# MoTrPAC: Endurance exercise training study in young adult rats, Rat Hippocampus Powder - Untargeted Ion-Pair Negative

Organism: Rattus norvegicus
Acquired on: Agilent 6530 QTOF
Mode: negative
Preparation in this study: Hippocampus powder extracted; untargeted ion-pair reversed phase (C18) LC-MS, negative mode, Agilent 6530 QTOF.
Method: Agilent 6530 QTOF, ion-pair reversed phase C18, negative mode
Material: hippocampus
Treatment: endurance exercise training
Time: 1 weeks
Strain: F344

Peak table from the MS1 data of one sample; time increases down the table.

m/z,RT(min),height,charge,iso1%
836.099,5.91,1.3e3,-,-
428.848,5.92,2.1e3,-,-
216.929,5.92,1.4e3,-,-
412.882,5.94,4.1e3,-,-
560.141,5.94,4.0e3,1,26
314.906,5.94,3.6e3,-,-
820.966,5.94,3.0e3,-,-
611.144,5.94,1.9e3,1,39
625.011,5.94,1.9e3,-,-
737.742,5.94,1.3e3,-,-
429.058,5.96,2.0e3,-,-
940.923,5.96,1.5e3,-,-
842.737,5.97,3.8e3,-,-
759.725,5.97,2.7e3,-,-
728.795,5.97,2.0e3,-,-
800.004,5.97,1.3e3,-,-
661.746,5.97,1.3e3,-,-
886.792,5.97,1.1e3,-,-
526.824,5.99,4.6e3,-,-
630.819,5.99,4.5e3,-,-
857.701,5.99,3.6e3,1,29
539.949,5.99,1.6e3,-,-
956.677,5.99,1.3e3,-,-
343.995,6.01,5.0e3,1,14
291.084,6.01,2.2e3,-,-
971.644,6.01,1.5e3,-,-
958.972,6.01,1.5e3,1,35
388.065,6.01,1.4e3,-,-
646.784,6.02,2.6e3,-,-
1104.727,6.02,1.4e3,1,19
991.786,6.02,1.1e3,-,-
532.841,6.04,3.6e3,-,-
561.931,6.04,2.3e3,-,-
977.661,6.04,1.7e3,-,-
389.061,6.04,1.5e3,-,-
744.760,6.06,5.3e3,-,-
750.776,6.06,1.7e3,-,-
659.909,6.06,1.5e3,-,-
434.864,6.06,1.5e3,-,-
848.754,6.06,1.2e3,-,-
773.851,6.06,1.1e3,-,-
135.895,6.07,3.4e3,-,-
879.682,6.07,1.2e3,1,36
132.901,6.09,1.9e3,-,-
652.800,6.09,1.7e3,-,-
864.718,6.11,1.7e3,-,-
553.139,6.11,1.2e3,-,-
548.806,6.11,1.1e3,-,-
962.695,6.11,1.1e3,-,-
779.866,6.12,1.2e3,-,-
137.892,6.14,1.4e3,-,-
457.010,6.14,1.1e3,-,-
456.011,6.16,1.2e3,-,-
124.992,6.16,1.2e3,-,-
694.894,6.17,2.2e3,-,-
153.869,6.17,1.7e3,-,-
574.935,6.19,2.1e3,-,-
596.917,6.19,1.9e3,-,-
723.985,6.19,1.5e3,-,-
956.975,6.21,4.3e3,-,-
356.999,6.21,1.5e3,-,-
155.866,6.21,1.5e3,-,-
736.988,6.22,3.9e3,-,-
476.959,6.22,2.5e3,-,-
1018.998,6.22,2.5e3,-,-
864.056,6.22,2.0e3,-,-
1061.093,6.24,4.3e3,1,25
541.034,6.24,4.1e3,1,23
779.082,6.24,3.6e3,1,14
921.023,6.24,3.4e3,1,22
856.946,6.24,2.7e3,-,-
899.039,6.24,2.5e3,1,32
604.025,6.24,2.3e3,-,-
886.035,6.24,1.6e3,1,54
1083.075,6.24,1.6e3,1,29
774.933,6.24,1.6e3,-,-
850.929,6.24,1.5e3,-,-
814.854,6.24,1.4e3,-,-
1181.051,6.24,1.2e3,-,-
936.988,6.24,1.1e3,-,-
758.969,6.26,3.7e3,-,-
976.904,6.26,2.0e3,-,-
1012.982,6.26,1.6e3,-,-
872.911,6.26,1.6e3,-,-
878.928,6.26,1.5e3,-,-
780.949,6.26,1.4e3,-,-
1040.982,6.26,1.3e3,-,-
660.993,6.27,1.9e3,-,-
970.887,6.27,1.9e3,-,-
1034.972,6.27,1.3e3,1,36
915.005,6.27,1.1e3,-,-
259.023,6.29,5.3e3,-,-
654.978,6.31,1.1e3,-,-
358.947,6.31,1.1e3,-,-
823.046,6.34,1.1e3,-,-
640.013,6.34,1.1e3,-,-
378.982,6.34,1.1e3,-,-
197.808,6.36,2.6e3,-,-
195.811,6.36,1.9e3,-,-
199.805,6.37,1.1e3,-,-
549.062,6.52,1.6e3,-,-
406.318,6.56,1.6e3,-,-
419.049,6.57,2.4e3,-,-
525.071,6.57,1.6e3,-,-
531.063,6.57,1.3e3,1,33
477.034,6.57,1.3e3,-,-
346.990,6.57,1.1e3,-,-
89.025,6.59,4.5e3,-,-
579.075,6.59,2.5e3,-,-
489.043,6.59,1.8e3,-,-
425.065,6.59,1.2e3,-,-
501.054,6.59,1.0e3,-,-
358.948,6.61,1.6e3,-,-
483.046,6.61,1.6e3,-,-
639.011,6.61,1.2e3,-,-
116.929,6.62,2.0e3,-,-
201.039,6.62,1.3e3,-,-
660.994,6.62,1.1e3,-,-
541.035,6.64,2.0e3,-,-
371.038,6.64,1.3e3,-,-
601.053,6.64,1.2e3,-,-
550.994,6.67,1.9e3,-,-
735.029,6.67,1.1e3,-,-
864.948,6.67,1.1e3,-,-
713.047,6.69,2.1e3,-,-
907.044,6.69,1.8e3,-,-
744.988,6.69,1.8e3,-,-
1126.964,6.69,1.5e3,1,56
437.057,6.69,1.2e3,-,-
401.022,6.69,1.0e3,-,-
259.023,6.71,5.0e3,-,-
797.044,6.71,4.1e3,-,-
647.014,6.71,2.3e3,-,-
938.984,6.71,2.1e3,-,-
1007.008,6.71,1.8e3,-,-
1079.053,6.71,1.6e3,-,-
641.001,6.71,1.6e3,-,-
885.059,6.71,1.3e3,-,-
813.009,6.71,1.3e3,-,-
462.979,6.72,5.1e3,-,-
819.028,6.72,4.9e3,1,19
515.034,6.72,4.7e3,-,-
991.040,6.72,3.5e3,1,32
918.992,6.72,3.4e3,1,21
634.992,6.72,3.4e3,-,-
656.973,6.72,3.3e3,1,24
453.019,6.72,3.1e3,-,-
1185.032,6.72,2.9e3,1,30
724.995,6.72,2.5e3,-,-
1013.023,6.72,2.5e3,1,32
752.995,6.72,2.4e3,-,-
1038.949,6.72,2.4e3,-,-
897.006,6.72,2.1e3,-,-
917.002,6.72,2.1e3,-,-
574.966,6.72,2.0e3,-,-
841.008,6.72,1.8e3,-,-
834.993,6.72,1.8e3,-,-
477.016,6.72,1.8e3,-,-
539.019,6.72,1.5e3,-,-
1104.983,6.72,1.5e3,-,-
1028.989,6.72,1.3e3,-,-
985.019,6.72,1.3e3,-,-
580.982,6.72,1.1e3,-,-
253.050,6.72,1.1e3,-,-
1132.978,6.72,1.1e3,-,-
472.063,6.74,4.5e3,1,18
552.982,6.74,4.4e3,-,-
828.989,6.74,4.1e3,-,-
1097.016,6.74,3.6e3,1,38
1022.982,6.74,3.5e3,-,-
78.960,6.74,3.0e3,-,-
1091.000,6.74,2.9e3,1,103
940.974,6.74,2.7e3,-,-
1112.988,6.74,2.6e3,1,30
746.977,6.74,2.5e3,-,-
1016.970,6.74,2.4e3,1,34
350.978,6.74,1.9e3,-,-
1119.003,6.74,1.9e3,-,-
386.986,6.74,1.8e3,-,-
440.990,6.74,1.8e3,-,-
1075.037,6.74,1.7e3,-,-
1179.017,6.74,1.7e3,-,-
650.958,6.74,1.7e3,-,-
1110.996,6.74,1.6e3,-,-
822.973,6.74,1.5e3,-,-
678.959,6.74,1.5e3,-,-
491.053,6.74,1.5e3,-,-
723.010,6.74,1.1e3,-,-
925.006,6.75,4.1e3,-,-
484.958,6.75,2.8e3,-,-
1044.968,6.75,1.9e3,-,-
946.989,6.75,1.8e3,-,-
872.953,6.75,1.6e3,-,-
672.942,6.75,1.5e3,-,-
1136.927,6.75,1.5e3,-,-
948.951,6.75,1.5e3,-,-
1134.970,6.75,1.4e3,1,52
768.960,6.75,1.4e3,-,-
570.955,6.75,1.4e3,-,-
764.948,6.75,1.2e3,-,-
666.061,6.75,1.2e3,-,-
1142.941,6.75,1.2e3,-,-
534.187,6.75,1.1e3,-,-
850.969,6.77,2.8e3,-,-
1060.934,6.77,1.5e3,-,-
1037.934,6.77,1.4e3,-,-
672.183,6.77,1.4e3,-,-
970.928,6.77,1.3e3,-,-
268.983,6.77,1.1e3,-,-
1140.983,6.77,1.1e3,-,-
380.986,6.77,1.1e3,-,-
964.914,6.77,1.1e3,-,-
485.013,6.79,1.2e3,-,-
103.041,6.79,1.0e3,-,-
389.097,6.80,3.1e3,-,-
882.048,6.80,1.8e3,-,-
1051.948,6.80,1.7e3,1,58
1001.998,6.80,1.4e3,-,-
829.994,6.80,1.2e3,-,-
845.103,6.82,5.2e3,1,33
522.054,6.82,4.7e3,-,-
694.066,6.82,4.4e3,-,-
516.041,6.82,4.2e3,-,-
866.079,6.82,4.1e3,-,-
1017.117,6.82,4.1e3,-,-
1023.132,6.82,3.8e3,1,59
943.080,6.82,3.6e3,-,-
792.044,6.82,2.9e3,-,-
1195.142,6.82,2.7e3,-,-
760.101,6.82,2.6e3,-,-
1039.099,6.82,2.4e3,-,-
844.098,6.82,2.2e3,-,-
620.028,6.82,2.1e3,-,-
410.061,6.82,1.7e3,-,-
917.153,6.82,1.4e3,-,-
1152.190,6.84,5.3e3,-,-
927.115,6.84,4.8e3,1,40
1174.174,6.84,4.5e3,-,-
895.171,6.84,3.6e3,1,30
851.118,6.84,2.9e3,-,-
995.136,6.84,2.9e3,1,81
588.088,6.84,2.9e3,-,-
691.062,6.84,2.6e3,-,-
1084.166,6.84,2.5e3,-,-
949.096,6.84,2.4e3,-,-
1154.190,6.84,2.2e3,-,-
679.105,6.84,1.9e3,-,-
318.078,6.84,1.8e3,-,-
921.097,6.84,1.6e3,-,-
1020.132,6.84,1.5e3,-,-
350.041,6.84,1.5e3,-,-
771.065,6.84,1.5e3,-,-
427.984,6.84,1.1e3,-,-
1118.110,6.84,1.1e3,-,-
986.189,6.85,5.0e3,1,41
755.101,6.85,4.5e3,1,35
905.131,6.85,3.5e3,1,41
1114.235,6.85,3.5e3,1,72
749.086,6.85,3.4e3,-,-
1170.782,6.85,3.4e3,2,117
1170.161,6.85,3.3e3,-,-
1130.200,6.85,3.0e3,1,59
841.093,6.85,2.6e3,1,62
1172.159,6.85,2.3e3,1,104
254.079,6.85,2.1e3,-,-
1096.123,6.85,1.9e3,-,-
1181.770,6.85,1.8e3,-,-
128.035,6.85,1.7e3,-,-
1056.172,6.85,1.6e3,-,-
805.139,6.85,1.4e3,-,-
739.041,6.85,1.3e3,-,-
667.074,6.85,1.3e3,-,-
476.075,6.87,4.9e3,-,-
1159.791,6.87,3.5e3,2,110
1037.197,6.87,2.9e3,1,70
1073.783,6.87,2.9e3,1,91
1040.202,6.87,2.7e3,1,68
1084.774,6.87,2.1e3,2,104
1133.760,6.87,2.0e3,2,103
920.243,6.87,1.8e3,-,-
1092.253,6.87,1.7e3,-,-
863.073,6.87,1.7e3,-,-
667.131,6.87,1.6e3,-,-
1103.745,6.87,1.6e3,2,99
1183.257,6.87,1.5e3,-,-
1189.757,6.87,1.4e3,2,117
1114.736,6.87,1.3e3,2,202
1148.183,6.87,1.2e3,-,-
143.046,6.89,2.8e3,-,-
288.067,6.89,2.5e3,-,-
1122.768,6.89,2.4e3,2,85
325.991,6.89,2.3e3,-,-
129.020,6.89,2.3e3,-,-
741.037,6.89,2.2e3,-,-
338.067,6.89,1.7e3,-,-
508.101,6.89,1.7e3,-,-
177.034,6.89,1.4e3,-,-
1178.765,6.89,1.3e3,-,-
738.042,6.89,1.2e3,-,-
747.134,6.90,4.7e3,1,38
426.035,6.90,4.6e3,-,-
941.129,6.90,4.3e3,1,35
612.064,6.90,3.1e3,1,44
1054.218,6.90,2.0e3,-,-
936.197,6.90,1.8e3,-,-
300.048,6.90,1.7e3,-,-
520.091,6.90,1.7e3,-,-
324.087,6.90,1.6e3,-,-
1151.752,6.90,1.5e3,-,-
1141.269,6.90,1.4e3,2,134
750.089,6.90,1.3e3,1,56
1132.190,6.90,1.1e3,-,-
867.093,6.92,4.2e3,1,35
1092.168,6.92,2.8e3,1,56
1070.183,6.92,2.4e3,1,46
634.046,6.92,2.3e3,-,-
442.051,6.92,1.9e3,-,-
803.054,6.92,1.4e3,-,-
1110.138,6.92,1.3e3,-,-
475.986,6.92,1.3e3,-,-
585.982,6.92,1.2e3,-,-
901.035,6.92,1.1e3,-,-
695.081,6.92,1.0e3,-,-
1142.247,6.92,1.0e3,-,-
552.044,6.94,4.8e3,-,-
730.113,6.94,2.7e3,1,40
875.089,6.94,2.0e3,-,-
1114.150,6.94,1.9e3,1,56
1132.120,6.94,1.8e3,-,-
560.008,6.94,1.8e3,-,-
979.083,6.94,1.5e3,-,-
495.083,6.94,1.4e3,-,-
719.957,6.94,1.4e3,-,-
361.997,6.94,1.3e3,-,-
621.145,6.94,1.2e3,-,-
595.205,6.94,1.2e3,-,-
740.029,6.94,1.1e3,-,-
897.074,6.95,4.9e3,1,43
617.185,6.95,3.4e3,1,36
110.986,6.95,3.3e3,-,-
785.084,6.95,3.2e3,1,26
1098.180,6.95,2.8e3,1,51
448.112,6.95,2.2e3,-,-
746.039,6.95,1.9e3,-,-
1188.193,6.95,1.8e3,-,-
1059.175,6.95,1.8e3,-,-
1009.063,6.95,1.6e3,-,-
861.073,6.95,1.5e3,-,-
1190.162,6.95,1.3e3,-,-
498.055,6.95,1.3e3,-,-
873.999,6.95,1.0e3,-,-
762.008,6.95,1.0e3,-,-
1031.988,6.97,4.9e3,1,35
680.000,6.97,3.1e3,-,-
244.960,6.97,2.5e3,-,-
288.120,6.97,2.0e3,-,-
1075.107,6.97,1.9e3,-,-
753.181,6.97,1.9e3,-,-
957.095,6.97,1.9e3,-,-
629.114,6.97,1.6e3,-,-
611.144,6.97,1.5e3,-,-
628.031,6.97,1.4e3,-,-
1017.039,6.97,1.2e3,-,-
915.048,6.97,1.1e3,-,-
618.886,6.97,1.1e3,-,-
446.098,6.99,4.5e3,-,-
903.091,6.99,4.1e3,1,31
1015.087,6.99,3.5e3,-,-
210.911,6.99,3.5e3,-,-
819.995,6.99,3.2e3,-,-
672.003,6.99,2.7e3,-,-
813.975,6.99,2.6e3,-,-
473.988,6.99,2.5e3,-,-
1031.050,6.99,2.2e3,-,-
378.935,6.99,2.2e3,-,-
1001.065,6.99,2.1e3,-,-
701.985,6.99,2.0e3,-,-
490.928,6.99,1.9e3,-,-
865.161,6.99,1.9e3,-,-
1149.064,6.99,1.9e3,-,-
937.029,6.99,1.7e3,-,-
947.950,6.99,1.6e3,-,-
835.962,6.99,1.5e3,-,-
506.894,6.99,1.4e3,-,-
1133.119,6.99,1.4e3,1,96
963.112,6.99,1.3e3,-,-
799.966,6.99,1.3e3,-,-
416.974,6.99,1.2e3,-,-
553.995,6.99,1.2e3,-,-
1091.070,6.99,1.2e3,-,-
607.964,6.99,1.2e3,-,-
768.024,6.99,1.1e3,-,-
478.001,6.99,1.0e3,-,-
229.012,7.00,4.0e3,-,-
456.017,7.00,3.9e3,-,-
441.054,7.00,3.7e3,-,-
708.003,7.00,2.5e3,-,-
919.058,7.00,2.4e3,-,-
356.953,7.00,1.9e3,-,-
805.978,7.00,1.7e3,-,-
